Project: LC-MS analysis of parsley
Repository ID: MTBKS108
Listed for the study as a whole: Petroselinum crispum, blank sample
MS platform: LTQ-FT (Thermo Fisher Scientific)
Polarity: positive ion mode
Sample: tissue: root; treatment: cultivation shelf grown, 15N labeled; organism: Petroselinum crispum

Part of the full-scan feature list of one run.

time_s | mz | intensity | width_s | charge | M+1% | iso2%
837 | 385.134 | 4.6e4 | 11 | - | - | -
837 | 441.163 | 4.2e4 | 7 | - | - | -
837 | 649.208 | 3.8e4 | 7 | - | - | -
837 | 614.277 | 3.5e4 | 9 | - | - | -
837 | 321.081 | 3.3e4 | 6 | - | - | -
837 | 723.220 | 2.9e4 | 6 | - | - | -
837 | 1343.878 | 2.6e4 | 11 | - | - | -
839 | 403.157 | 7.5e4 | 10 | - | - | -
839 | 259.120 | 7.2e4 | 7 | - | - | -
839 | 691.071 | 4.3e4 | 9 | - | - | -
840 | 614.324 | 7.0e4 | 9 | - | - | -
840 | 765.206 | 2.6e4 | 10 | - | - | -
842 | 614.309 | 5.4e4 | 20 | - | - | -
842 | 691.095 | 4.4e4 | 28 | - | - | -
842 | 552.880 | 4.4e4 | 14 | - | - | -
842 | 231.149 | 3.0e4 | 6 | - | - | -
845 | 323.110 | 6.2e4 | 14 | 1 | 17 | -
849 | 531.064 | 3.5e4 | 33 | - | - | -
851 | 237.060 | 3.7e4 | 15 | - | - | -
851 | 614.313 | 3.6e4 | 19 | - | - | -
852 | 585.106 | 1.1e5 | 19 | 1 | 22 | 7
852 | 564.176 | 5.7e4 | 19 | - | - | -
852 | 601.069 | 5.5e4 | 17 | 1 | 21 | -
852 | 347.082 | 3.9e4 | 27 | 1 | 20 | -
852 | 242.990 | 3.1e4 | 17 | - | - | -
854 | 565.174 | 9.0e4 | 15 | 1 | 20 | -
860 | 201.003 | 3.8e4 | 19 | - | - | -
864 | 597.038 | 6.3e4 | 19 | 1 | 22 | -
864 | 596.030 | 3.4e4 | 25 | - | - | -
866 | 723.195 | 4.7e4 | 31 | 1 | 32 | 8
868 | 703.262 | 3.3e4 | 38 | 1 | 26 | -
868 | 491.186 | 3.0e4 | 36 | - | - | -
874 | 702.265 | 3.2e4 | 32 | - | - | -
877 | 573.106 | 6.0e4 | 19 | 1 | 22 | 8
877 | 751.135 | 2.9e4 | 61 | 1 | 30 | -
877 | 931.186 | 2.8e4 | 21 | 1 | 45 | -
881 | 360.150 | 1.2e5 | 90 | 1 | 13 | -
881 | 230.989 | 4.1e4 | 7 | 1 | 12 | 15
883 | 230.990 | 7.1e4 | 16 | 1 | 7 | 9
883 | 553.174 | 4.3e4 | 25 | 1 | 22 | -
